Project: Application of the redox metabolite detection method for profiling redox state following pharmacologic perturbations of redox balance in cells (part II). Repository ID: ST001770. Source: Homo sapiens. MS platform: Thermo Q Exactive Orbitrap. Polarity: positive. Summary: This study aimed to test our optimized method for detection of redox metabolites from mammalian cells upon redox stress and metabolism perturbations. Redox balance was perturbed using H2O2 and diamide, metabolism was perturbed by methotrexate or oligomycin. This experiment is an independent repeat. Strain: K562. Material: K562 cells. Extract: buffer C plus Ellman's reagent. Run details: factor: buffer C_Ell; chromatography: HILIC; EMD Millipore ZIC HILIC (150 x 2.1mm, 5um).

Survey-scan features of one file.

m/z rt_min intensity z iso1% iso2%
101.107 6.17 5.8e4 - - -
416.184 6.17 5.3e4 - - -
168.077 6.21 4.0e5 - - -
150.053 6.21 2.7e5 - - -
383.399 6.21 1.3e5 - - -
509.217 6.21 1.2e5 - - -
234.982 6.21 1.0e5 - - -
205.089 6.21 9.2e4 - - -
203.139 6.21 8.4e4 - - -
123.040 6.21 7.5e4 - - -
690.214 6.21 7.5e4 - - -
304.247 6.21 7.2e4 - - -
111.092 6.21 6.9e4 - - -
611.183 6.21 6.2e4 - - -
138.055 6.24 6.7e5 - - -
178.086 6.24 4.0e5 - - -
205.086 6.24 2.1e5 - - -
162.998 6.24 1.3e5 - - -
185.064 6.24 1.1e5 - - -
159.065 6.24 1.0e5 - - -
400.243 6.24 7.3e4 - - -
300.201 6.24 7.1e4 - - -
808.581 6.24 6.1e4 - - -
286.212 6.24 5.3e4 - - -
282.119 6.28 1.0e6 1 15 -
601.334 6.28 4.1e5 1 36 -
182.190 6.28 1.9e5 - - -
569.985 6.28 1.4e5 - - -
174.040 6.28 1.2e5 - - -
178.122 6.28 1.2e5 - - -
270.217 6.28 1.0e5 - - -
664.461 6.28 1.0e5 - - -
174.998 6.28 8.8e4 - - -
225.084 6.28 8.6e4 - - -
169.133 6.28 6.9e4 - - -
357.087 6.28 6.2e4 - - -
151.112 6.28 5.6e4 - - -
264.155 6.32 2.0e5 - - -
325.037 6.32 1.4e5 - - -
199.063 6.32 1.2e5 - - -
186.087 6.32 9.7e4 - - -
120.055 6.32 6.4e4 - - -
170.165 6.32 5.1e4 - - -
428.261 6.32 4.9e4 - - -
131.053 6.35 5.0e5 - - -
141.066 6.35 4.5e5 - - -
257.053 6.35 3.2e5 - - -
174.014 6.35 2.9e5 - - -
184.060 6.35 2.0e5 - - -
198.087 6.35 1.9e5 - - -
202.071 6.35 1.6e5 - - -
303.056 6.35 1.3e5 - - -
677.241 6.35 1.0e5 - - -
165.051 6.35 1.0e5 - - -
181.028 6.35 7.2e4 - - -
709.196 6.39 5.0e5 1 37 -
261.120 6.39 3.1e5 - - -
413.141 6.39 3.1e5 - - -
423.187 6.39 2.3e5 - - -
181.053 6.39 1.8e5 - - -
227.102 6.39 1.7e5 - - -
156.065 6.39 7.9e4 - - -
140.002 6.39 6.9e4 - - -
675.084 6.42 1.0e6 1 30 16
371.192 6.42 9.0e5 - - -
262.128 6.42 8.6e5 - - -
397.013 6.42 7.7e5 - - -
171.076 6.42 6.1e5 - - -
253.129 6.42 5.9e5 - - -
204.044 6.42 4.7e5 - - -
102.055 6.42 4.5e5 - - -
245.149 6.42 4.2e5 - - -
170.117 6.42 4.0e5 - - -
120.065 6.42 3.8e5 - - -
203.102 6.42 3.7e5 - - -
375.031 6.42 3.5e5 - - -
346.110 6.42 3.4e5 - - -
392.057 6.42 3.3e5 - - -
196.097 6.42 3.3e5 - - -
174.076 6.42 3.2e5 - - -
230.113 6.42 3.0e5 - - -
426.081 6.42 2.4e5 - - -
341.181 6.42 1.6e5 - - -
201.087 6.42 1.3e5 - - -
86.060 6.42 1.3e5 - - -
146.081 6.42 1.1e5 - - -
90.055 6.42 1.1e5 - - -
445.978 6.42 9.6e4 - - -
236.073 6.42 9.2e4 - - -
112.050 6.42 7.8e4 - - -
244.129 6.42 7.6e4 - - -
244.092 6.42 7.6e4 - - -
257.149 6.42 7.3e4 - - -
190.107 6.46 1.0e6 1 9 -
600.075 6.46 8.8e5 - - -
776.966 6.46 8.3e5 1 34 -
114.091 6.46 6.4e5 - - -
168.011 6.46 5.0e5 - - -
159.076 6.46 4.3e5 - - -
172.060 6.46 3.9e5 - - -
217.118 6.46 3.2e5 - - -
389.058 6.46 3.1e5 - - -
144.065 6.46 2.4e5 - - -
237.087 6.46 2.3e5 - - -
161.092 6.46 2.2e5 - - -
268.090 6.46 2.2e5 - - -
559.997 6.46 2.2e5 - - -
806.940 6.46 2.0e5 - - -
201.123 6.46 1.8e5 - - -
285.082 6.46 1.7e5 - - -
327.166 6.46 1.7e5 - - -
175.108 6.46 1.5e5 - - -
284.160 6.46 1.3e5 - - -
319.136 6.46 1.3e5 - - -
246.108 6.46 1.3e5 - - -
307.064 6.46 1.2e5 1 29 -
385.255 6.46 1.2e5 - - -
561.994 6.46 1.1e5 - - -
271.038 6.46 1.1e5 - - -
440.267 6.46 1.0e5 - - -
129.066 6.46 9.5e4 - - -
236.113 6.46 9.1e4 - - -
357.249 6.46 8.8e4 - - -
159.149 6.46 8.5e4 - - -
316.188 6.46 8.0e4 - - -
87.044 6.46 7.8e4 - - -
128.071 6.46 7.6e4 - - -
119.016 6.50 6.6e5 - - -
410.968 6.50 4.1e5 - - -
143.081 6.50 2.0e5 - - -
176.037 6.50 1.7e5 - - -
186.076 6.50 1.5e5 - - -
136.043 6.50 1.2e5 - - -
229.154 6.50 1.0e5 - - -
225.098 6.50 6.7e4 - - -
298.096 6.50 6.1e4 - - -
227.064 6.53 7.5e5 - - -
106.050 6.53 5.1e5 - - -
347.036 6.53 1.1e5 - - -
488.358 6.53 8.8e4 - - -
232.118 6.53 8.0e4 - - -
400.243 6.53 6.5e4 - - -
265.179 6.53 6.4e4 - - -
415.211 6.53 5.8e4 - - -
365.207 6.53 5.5e4 - - -
192.024 6.57 3.0e5 - - -
121.040 6.57 2.3e5 - - -
222.097 6.57 1.6e5 - - -
258.108 6.57 1.3e5 - - -
170.081 6.57 1.3e5 - - -
188.092 6.57 1.2e5 - - -
285.200 6.57 1.2e5 - - -
224.113 6.57 1.2e5 - - -
170.042 6.57 1.2e5 - - -
187.071 6.57 1.1e5 - - -
243.037 6.57 9.3e4 - - -
304.248 6.57 9.0e4 - - -
154.086 6.57 7.0e4 - - -
142.086 6.57 7.0e4 - - -
284.098 6.57 6.9e4 - - -
167.081 6.57 6.4e4 - - -
127.061 6.57 5.0e4 - - -
172.133 6.61 9.7e4 - - -
358.200 6.61 5.0e4 - - -
357.282 6.61 4.9e4 - - -
188.055 6.64 4.6e5 - - -
90.091 6.64 2.6e5 - - -
145.072 6.64 2.1e5 - - -
162.112 6.64 1.1e5 - - -
133.072 6.64 8.4e4 - - -
144.138 6.64 7.4e4 - - -
191.055 6.64 7.1e4 - - -
346.054 6.64 7.0e4 - - -
160.060 6.64 6.2e4 - - -
444.331 6.64 6.1e4 - - -
394.352 6.64 5.9e4 - - -
708.512 6.64 5.7e4 - - -
245.058 6.64 5.6e4 - - -
250.188 6.64 5.5e4 - - -
250.079 6.64 5.4e4 - - -
361.015 6.64 5.1e4 - - -
203.139 6.68 1.0e6 1 10 -
152.057 6.68 6.8e5 - - -
243.060 6.68 5.1e5 - - -
205.104 6.68 4.5e5 - - -
217.068 6.68 1.6e5 - - -
560.470 6.68 9.0e4 - - -
74.024 6.68 8.7e4 - - -
168.065 6.68 8.4e4 - - -
576.410 6.68 8.4e4 - - -
436.342 6.68 8.3e4 - - -
215.139 6.68 6.7e4 - - -
460.269 6.68 6.5e4 - - -
160.097 6.68 6.3e4 - - -
476.395 6.68 5.9e4 - - -
268.062 6.68 5.6e4 - - -
184.073 6.68 5.0e4 - - -
191.102 6.71 1.0e6 1 8 -
339.263 6.71 8.6e5 1 19 -
160.017 6.71 7.4e5 - - -
284.196 6.71 7.2e5 - - -
115.123 6.71 3.5e5 - - -
102.128 6.71 3.2e5 - - -
383.399 6.71 2.0e5 - - -
213.084 6.71 1.7e5 - - -
448.363 6.71 1.5e5 1 30 -
245.076 6.71 1.4e5 - - -
198.124 6.71 1.3e5 - - -
214.118 6.71 1.3e5 - - -
464.373 6.71 1.2e5 - - -
228.083 6.71 1.2e5 - - -
118.122 6.71 1.2e5 - - -
374.062 6.71 9.8e4 - - -
111.055 6.71 9.8e4 - - -
217.154 6.71 9.0e4 - - -
415.009 6.71 8.3e4 - - -
195.995 6.71 7.6e4 - - -
238.180 6.71 6.6e4 - - -
312.228 6.71 6.1e4 - - -
526.431 6.71 5.8e4 - - -
290.268 6.71 5.6e4 - - -
344.227 6.71 5.4e4 - - -
325.037 6.71 5.1e4 - - -
492.405 6.71 5.1e4 - - -
261.144 6.75 9.2e5 1 10 -
267.058 6.75 5.7e5 - - -
165.066 6.75 3.2e5 - - -
194.102 6.75 1.5e5 - - -
208.169 6.75 1.2e5 - - -
190.071 6.75 1.1e5 - - -
283.126 6.75 1.1e5 - - -
172.169 6.75 7.5e4 - - -
167.107 6.75 5.6e4 - - -
230.121 6.79 1.9e5 - - -
295.128 6.79 1.7e5 - - -
431.384 6.79 1.7e5 - - -
131.162 6.79 1.4e5 - - -
330.008 6.79 1.0e5 - - -
125.071 6.79 9.5e4 - - -
128.953 6.79 9.3e4 - - -
219.195 6.79 6.9e4 - - -
149.117 6.79 5.4e4 - - -
474.378 6.79 5.3e4 - - -
218.138 6.79 5.2e4 - - -
282.221 6.79 4.8e4 - - -
118.080 6.82 1.1e5 - - -
123.040 6.82 1.1e5 - - -
158.117 6.82 6.2e4 - - -
244.118 6.82 6.1e4 - - -
203.052 6.82 6.1e4 - - -
146.027 6.82 6.1e4 - - -
220.133 6.82 5.8e4 - - -
194.140 6.82 5.6e4 - - -
155.106 6.82 5.1e4 - - -
204.030 6.86 4.4e5 - - -
204.086 6.86 3.4e5 - - -
440.943 6.86 2.0e5 - - -
144.102 6.86 1.7e5 - - -
216.049 6.86 1.4e5 - - -
194.067 6.86 1.2e5 - - -
294.054 6.86 1.2e5 - - -
357.176 6.86 1.1e5 - - -
226.012 6.86 1.1e5 - - -
126.055 6.86 1.0e5 - - -
239.100 6.86 8.6e4 - - -
235.092 6.86 7.7e4 - - -
158.027 6.86 6.0e4 - - -
98.984 6.86 4.9e4 - - -
129.066 6.86 4.9e4 - - -
257.074 6.90 6.8e5 - - -
282.083 6.90 6.7e5 1 13 -
194.048 6.90 4.8e5 - - -
216.030 6.90 1.9e5 - - -
118.052 6.90 9.0e4 - - -
283.116 6.90 8.7e4 - - -
260.052 6.90 7.1e4 - - -
706.536 6.90 6.8e4 - - -
225.196 6.90 6.6e4 - - -
176.037 6.90 6.6e4 - - -
228.123 6.90 5.6e4 - - -
261.242 6.90 5.3e4 - - -
244.079 6.93 5.0e5 - - -
77.091 6.93 4.1e5 - - -
356.217 6.93 3.8e5 - - -
162.050 6.93 3.7e5 - - -
273.048 6.93 2.9e5 - - -
288.202 6.93 2.3e5 - - -
411.285 6.93 2.0e5 - - -
119.084 6.93 1.7e5 - - -
278.123 6.93 1.4e5 - - -
234.185 6.93 1.1e5 - - -
243.965 6.93 9.3e4 - - -
314.138 6.93 9.2e4 - - -
309.128 6.93 9.0e4 - - -
155.081 6.93 8.6e4 - - -
747.607 6.93 8.6e4 - - -
376.059 6.93 7.9e4 - - -
212.106 6.93 7.5e4 - - -
301.110 6.93 7.3e4 - - -
222.108 6.93 7.0e4 - - -
539.329 6.93 6.9e4 - - -
255.008 6.93 6.6e4 - - -
170.129 6.93 5.9e4 - - -
813.682 6.93 5.6e4 - - -
244.094 6.97 6.9e5 - - -
175.022 6.97 2.1e5 - - -
266.076 6.97 1.6e5 - - -
358.233 6.97 9.9e4 - - -
146.081 6.97 9.7e4 - - -
226.025 6.97 9.6e4 - - -
238.086 6.97 8.8e4 - - -
214.099 6.97 8.6e4 - - -
325.143 6.97 7.5e4 - - -
532.439 6.97 6.5e4 - - -
358.295 6.97 6.2e4 - - -
365.206 6.97 5.7e4 - - -
230.006 6.97 5.1e4 - - -
118.082 7.00 2.8e5 - - -
153.041 7.00 1.8e5 - - -
217.082 7.00 1.7e5 - - -
188.176 7.00 9.8e4 - - -
403.229 7.00 9.5e4 - - -
145.097 7.00 9.3e4 - - -
197.004 7.00 8.4e4 - - -
142.086 7.00 6.3e4 - - -
121.040 7.00 5.6e4 - - -
304.175 7.00 5.4e4 - - -
364.136 7.00 4.9e4 - - -
127.050 7.04 5.8e5 - - -
174.998 7.04 3.2e5 - - -
120.065 7.04 2.7e5 - - -
175.071 7.04 2.2e5 - - -
158.045 7.04 1.5e5 - - -
119.085 7.04 1.3e5 - - -
197.053 7.04 1.2e5 - - -
238.074 7.04 1.1e5 - - -
277.136 7.04 8.7e4 - - -
170.117 7.08 2.4e5 - - -
128.953 7.08 1.1e5 - - -
177.113 7.08 1.1e5 - - -
315.092 7.08 1.0e5 - - -
198.128 7.08 9.5e4 - - -
203.223 7.08 8.9e4 - - -
237.107 7.08 8.7e4 - - -
163.075 7.08 7.6e4 - - -
372.065 7.08 5.9e4 - - -
265.179 7.08 5.7e4 - - -
444.331 7.08 5.7e4 - - -
310.175 7.11 4.9e5 - - -
158.154 7.11 2.9e5 - - -
279.158 7.11 1.9e5 - - -
451.007 7.11 1.4e5 - - -
335.032 7.11 1.0e5 - - -
234.097 7.11 1.0e5 - - -
209.089 7.11 7.1e4 - - -
438.378 7.11 6.4e4 - - -
256.175 7.11 5.7e4 - - -
217.118 7.15 6.3e5 - - -
213.059 7.15 4.6e5 - - -
116.062 7.15 4.3e5 - - -
245.149 7.15 3.8e5 - - -
356.279 7.15 2.8e5 - - -
177.127 7.15 2.4e5 - - -
122.096 7.15 2.1e5 - - -
182.092 7.15 2.0e5 - - -
146.980 7.15 1.9e5 - - -
448.991 7.15 1.8e5 - - -
219.174 7.15 1.5e5 - - -
159.117 7.15 1.3e5 - - -
352.061 7.19 5.0e5 - - -
116.056 7.19 3.5e5 - - -
499.206 7.19 3.3e5 - - -
253.115 7.19 2.6e5 - - -
161.096 7.19 2.1e5 - - -
448.085 7.19 1.7e5 - - -
143.081 7.19 1.5e5 - - -
421.335 7.19 1.5e5 - - -
173.092 7.19 1.2e5 - - -
195.101 7.19 1.2e5 - - -
146.092 7.19 1.1e5 - - -
229.033 7.19 1.1e5 - - -
384.143 7.22 9.8e5 - - -
152.047 7.22 9.2e5 - - -
228.086 7.22 9.1e5 - - -
71.068 7.22 7.0e5 - - -
249.184 7.22 4.3e5 - - -
135.101 7.22 4.2e5 - - -
297.079 7.22 3.8e5 - - -
162.998 7.22 3.5e5 - - -
234.982 7.22 3.0e5 - - -
236.998 7.22 2.7e5 - - -
270.144 7.22 2.7e5 - - -
406.125 7.22 2.5e5 - - -
310.107 7.22 2.4e5 - - -
97.991 7.22 1.9e5 - - -
374.043 7.22 1.7e5 - - -
467.124 7.22 1.5e5 - - -
225.084 7.22 1.2e5 - - -
620.435 7.22 1.2e5 - - -
157.097 7.22 1.1e5 - - -
